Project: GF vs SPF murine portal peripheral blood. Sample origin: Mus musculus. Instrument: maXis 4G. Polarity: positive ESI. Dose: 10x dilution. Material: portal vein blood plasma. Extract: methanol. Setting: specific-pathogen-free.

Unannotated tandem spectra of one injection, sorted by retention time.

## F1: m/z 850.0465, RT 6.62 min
strong (>30%): 808.006
medium (5-30%): 94.964 130.932 175.990 390.244 431.952 497.010 565.962 655.958 657.893 807.918 808.989 810.025 850.053

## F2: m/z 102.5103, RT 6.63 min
strong (>30%): 88.025 97.031
medium (5-30%): 79.019 92.001

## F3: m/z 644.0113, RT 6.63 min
strong (>30%): 644.005
medium (5-30%): 115.965 123.040 230.980 270.003 289.024 291.213 296.995 339.016 487.951 501.061 519.892 549.806 559.199

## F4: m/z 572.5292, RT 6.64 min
strong (>30%): 526.508
medium (5-30%): 167.111 188.015 220.915 239.092 247.992 257.052 306.937 370.908 371.085 411.025 485.512 493.973 510.664

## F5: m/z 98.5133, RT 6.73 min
strong (>30%): 87.007 96.010
medium (5-30%): 78.000 78.999 90.949

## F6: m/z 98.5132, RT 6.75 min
strong (>30%): 87.007
medium (5-30%): 89.942 96.011 96.039

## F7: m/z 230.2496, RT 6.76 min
strong (>30%): 230.248
medium (5-30%): 81.070 85.105 115.037 116.997 131.001 134.024 158.964 159.974 184.880 212.236 228.045
weak (<5%): 140.987 168.974

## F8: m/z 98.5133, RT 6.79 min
strong (>30%): 87.005 96.009
medium (5-30%): 77.998 80.937 86.007 97.009

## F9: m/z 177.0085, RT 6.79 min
strong (>30%): 131.002
medium (5-30%): 80.992 81.032 84.959 98.980 134.922 137.965 137.981 149.015 153.941 154.966 159.085 164.999 166.976

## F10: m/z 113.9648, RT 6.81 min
strong (>30%): 81.996 90.947 91.002 108.959 113.965
medium (5-30%): 92.001 92.050 95.016 100.007 100.033 103.939 104.008 111.971 112.034

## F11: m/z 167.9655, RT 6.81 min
strong (>30%): 84.962
medium (5-30%): 85.964 89.059 98.980 102.973 105.963 107.027 121.030 125.989 126.038 131.002 149.013 151.099 157.082

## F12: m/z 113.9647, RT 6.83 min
strong (>30%): 91.003 113.966
medium (5-30%): 81.998 82.996 83.062 88.097 90.948 92.000 95.018 97.027 100.007 100.947 103.011 108.961

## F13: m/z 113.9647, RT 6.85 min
strong (>30%): 81.997 90.947 91.003 92.002 100.008 113.965
medium (5-30%): 82.996 86.994 90.979 91.088 101.010 103.014 104.009

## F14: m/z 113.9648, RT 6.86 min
strong (>30%): 81.997 90.950 91.000 100.006 100.943 113.966
medium (5-30%): 82.995 92.000 101.024 102.033 111.011

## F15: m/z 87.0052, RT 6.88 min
strong (>30%): 75.012 76.588 84.015 87.007

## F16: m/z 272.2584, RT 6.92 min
strong (>30%): 107.084 118.091 124.049 127.111 151.150 156.984 181.128 183.034 207.009 210.979 231.079 235.200 237.018 237.179

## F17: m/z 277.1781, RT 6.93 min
strong (>30%): 277.181
medium (5-30%): 140.897 154.096 163.033 177.968 201.937 207.064 219.025 229.992 235.133 237.026 240.122 244.879 267.977

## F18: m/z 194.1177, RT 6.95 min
strong (>30%): 151.950 194.120
medium (5-30%): 85.945 107.962 115.052 135.046 138.068 149.014 152.956 165.980 167.076 169.960 170.961 171.959

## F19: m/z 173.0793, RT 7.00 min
strong (>30%): 131.933 149.943 150.017 173.080
medium (5-30%): 85.949 89.942 106.024 125.038 132.004 133.929 154.970 157.009 165.014 165.094

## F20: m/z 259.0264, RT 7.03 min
strong (>30%): 131.002 149.016 166.983 184.988 223.049 259.029
medium (5-30%): 123.046 167.021 175.034 186.987 198.965 200.976 205.054 251.006

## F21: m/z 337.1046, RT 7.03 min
strong (>30%): 337.104
medium (5-30%): 111.015 165.066 176.192 210.962 216.009 216.945 227.081 233.077 248.945 269.217 279.069 285.976 291.093

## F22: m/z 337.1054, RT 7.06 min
strong (>30%): 337.106
medium (5-30%): 80.948 121.065 198.912 202.895 217.088 249.009 254.985 265.045 301.006 315.119 326.887 332.224 333.159

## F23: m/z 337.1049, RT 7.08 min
strong (>30%): 337.105
medium (5-30%): 131.005 157.998 164.988 165.059 177.090 195.175 209.075 255.015 256.053 292.898 318.884 320.905 321.034

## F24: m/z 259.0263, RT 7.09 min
strong (>30%): 131.003 166.980 184.991 223.052
medium (5-30%): 80.950 112.991 116.962 120.077 149.015 155.974 223.167 229.993 231.051 249.000

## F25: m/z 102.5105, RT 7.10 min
strong (>30%): 79.021 88.024 97.029
medium (5-30%): 80.021 81.995 89.024 90.022 100.032
weak (<5%): 85.028 100.007

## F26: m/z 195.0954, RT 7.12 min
strong (>30%): 131.001 135.041 138.069 153.950 171.960
medium (5-30%): 108.962 112.990 125.965 136.047 140.952 154.968 162.037 172.954 177.010

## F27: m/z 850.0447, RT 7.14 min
strong (>30%): 808.009
medium (5-30%): 95.088 130.048 175.989 212.915 236.957 382.986 385.889 475.963 554.140 690.835 809.006 810.020 850.048

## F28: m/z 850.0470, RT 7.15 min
strong (>30%): 807.995
medium (5-30%): 343.426 437.191 471.966 637.519 676.983 809.005 809.994 850.054
weak (<5%): 155.113 563.949 695.865 732.270 807.909

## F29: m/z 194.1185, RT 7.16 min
strong (>30%): 107.960 109.957 135.047 138.066 151.950 153.949 169.959 194.116
medium (5-30%): 139.925 149.012 152.940 164.990 171.958 188.961

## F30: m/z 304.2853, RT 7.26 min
strong (>30%): 304.284
medium (5-30%): 127.981 256.268 257.270
weak (<5%): 122.080 137.007 177.012 217.961 229.076 242.004 253.186 273.136 285.114 290.178

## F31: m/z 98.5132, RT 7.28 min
strong (>30%): 87.005 96.010
medium (5-30%): 77.999 82.925 82.999 88.024
weak (<5%): 78.998 90.948

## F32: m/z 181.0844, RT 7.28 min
strong (>30%): 97.969 113.964 141.960 181.081
medium (5-30%): 89.062 95.974 104.971 116.942 123.044 139.923 139.962 153.134 153.981 159.965

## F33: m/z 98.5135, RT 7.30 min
strong (>30%): 87.005 96.010
medium (5-30%): 77.999 88.006

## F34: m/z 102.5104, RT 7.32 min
strong (>30%): 79.019 88.026 97.030
weak (<5%): 87.955 88.110 91.001 101.006

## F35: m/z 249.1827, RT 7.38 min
strong (>30%): 249.180
medium (5-30%): 114.948 125.039 149.011 168.050 168.973 169.051 187.992 215.044 226.128 229.072 230.985 234.954 247.170

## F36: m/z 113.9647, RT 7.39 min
strong (>30%): 90.948 91.002 100.009 102.012 113.964
medium (5-30%): 82.003 91.043 92.002 97.973 101.007 103.007 108.015 108.959 112.032

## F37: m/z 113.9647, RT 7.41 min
strong (>30%): 81.997 90.948 91.002 92.000 100.008 103.012 113.964
medium (5-30%): 79.022 82.980 96.045 100.032 100.942 103.948 104.003

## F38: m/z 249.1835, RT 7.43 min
strong (>30%): 135.081 156.047 169.052 178.057 236.091 249.184
medium (5-30%): 110.977 124.995 136.085 158.997 160.060 227.081 237.092 245.103

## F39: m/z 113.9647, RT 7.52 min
strong (>30%): 91.002 92.001 113.964
medium (5-30%): 90.950 93.000 97.064 100.007 100.944 101.007 102.011 107.946 112.010

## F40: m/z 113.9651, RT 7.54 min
strong (>30%): 91.003 113.965
medium (5-30%): 81.997 92.000 93.000 95.014 100.008 100.945 101.005 102.006 112.028
weak (<5%): 83.063 84.958 90.948

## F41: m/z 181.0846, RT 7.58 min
strong (>30%): 159.974 181.081
medium (5-30%): 83.050 83.978 97.970 113.965 123.038 123.083 139.000 141.959 152.955 158.971 164.984 175.948

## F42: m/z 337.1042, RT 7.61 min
strong (>30%): 149.017 337.103
medium (5-30%): 87.045 168.953 181.002 194.869 207.977 208.910 250.973 264.984 279.123 291.940 295.191 335.134

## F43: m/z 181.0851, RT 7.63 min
strong (>30%): 97.971 139.926 159.971 181.082
medium (5-30%): 93.072 123.039 123.079 131.976 132.955 135.000 137.987 141.963 155.974 157.935

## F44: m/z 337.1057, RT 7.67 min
strong (>30%): 337.103
medium (5-30%): 76.929 111.079 127.969 166.977 174.999 183.095 190.072 235.098 236.072 237.794 258.985 314.919 318.962

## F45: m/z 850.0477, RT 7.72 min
strong (>30%): 808.001
medium (5-30%): 164.072 164.963 228.909 236.969 299.926 399.872 471.970 543.962 592.981 643.875 747.795 809.012 850.054

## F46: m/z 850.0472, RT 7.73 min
strong (>30%): 807.994
medium (5-30%): 368.845 368.908 449.960 675.983 809.014 850.046
weak (<5%): 133.972 159.003 245.935 437.194 451.958 676.972 708.119

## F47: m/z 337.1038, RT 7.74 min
strong (>30%): 337.108
medium (5-30%): 95.081 125.134 132.010 159.022 171.009 188.967 222.892 223.052 302.912 310.889 312.854 321.251 335.210

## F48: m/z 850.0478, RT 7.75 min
strong (>30%): 807.998
medium (5-30%): 111.975 134.968 227.924 255.983 301.003 329.979 373.398 451.957 530.439 563.976 719.874 744.963 808.994

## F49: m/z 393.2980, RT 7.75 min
strong (>30%): 393.296
medium (5-30%): 111.048 121.104 123.081 167.021 229.116 231.092 259.048 270.872 297.893 309.200 318.087 337.914 386.780

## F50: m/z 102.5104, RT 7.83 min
strong (>30%): 79.020 88.025
medium (5-30%): 97.029
weak (<5%): 84.960 89.019

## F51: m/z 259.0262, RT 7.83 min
strong (>30%): 131.003 149.009 223.052
medium (5-30%): 100.990 113.062 122.972 168.966 178.077 184.993 191.023 203.002 209.826 237.041 259.028

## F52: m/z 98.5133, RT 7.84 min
strong (>30%): 87.005 96.010
medium (5-30%): 78.000 81.937 94.092

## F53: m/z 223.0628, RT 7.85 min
strong (>30%): 102.946 125.008 141.925 142.925 151.010 159.967 160.984 164.984 165.080 165.135 177.959 191.000 207.035 223.062

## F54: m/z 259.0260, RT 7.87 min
strong (>30%): 223.052
medium (5-30%): 98.978 118.921 131.002 147.074 149.022 153.089 164.076 166.982 168.973 170.192 186.077 200.048 259.030

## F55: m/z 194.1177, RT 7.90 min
strong (>30%): 135.044 151.949 152.952 169.953 194.116
medium (5-30%): 107.958 163.999 165.055 167.081 174.005 175.936 177.129 184.986 191.044

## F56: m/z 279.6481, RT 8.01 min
strong (>30%): 184.074 240.100
medium (5-30%): 83.089 119.002 119.017 135.115 139.034 148.046 171.031 182.042 201.951 223.126 237.116 260.011

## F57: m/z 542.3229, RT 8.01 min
strong (>30%): 184.075 498.490 507.500 542.318
medium (5-30%): 86.100 133.098 152.989 205.020 231.954 319.029 337.275 391.949 498.987 540.187

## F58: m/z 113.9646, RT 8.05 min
strong (>30%): 91.001 92.001 113.964
medium (5-30%): 80.931 82.929 83.062 86.994 87.993 90.946 91.026 92.996 97.059 100.006 108.959

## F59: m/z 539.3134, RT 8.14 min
strong (>30%): 104.109 184.074
medium (5-30%): 86.097 125.000 146.983 337.271 483.249 484.249 498.493 539.310
weak (<5%): 171.034 491.221 502.357 507.502

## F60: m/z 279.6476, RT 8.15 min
strong (>30%): 85.032 86.096 104.111 110.978 111.082 112.995 128.145 150.035 154.945 179.044 184.077 226.155 271.140 278.146
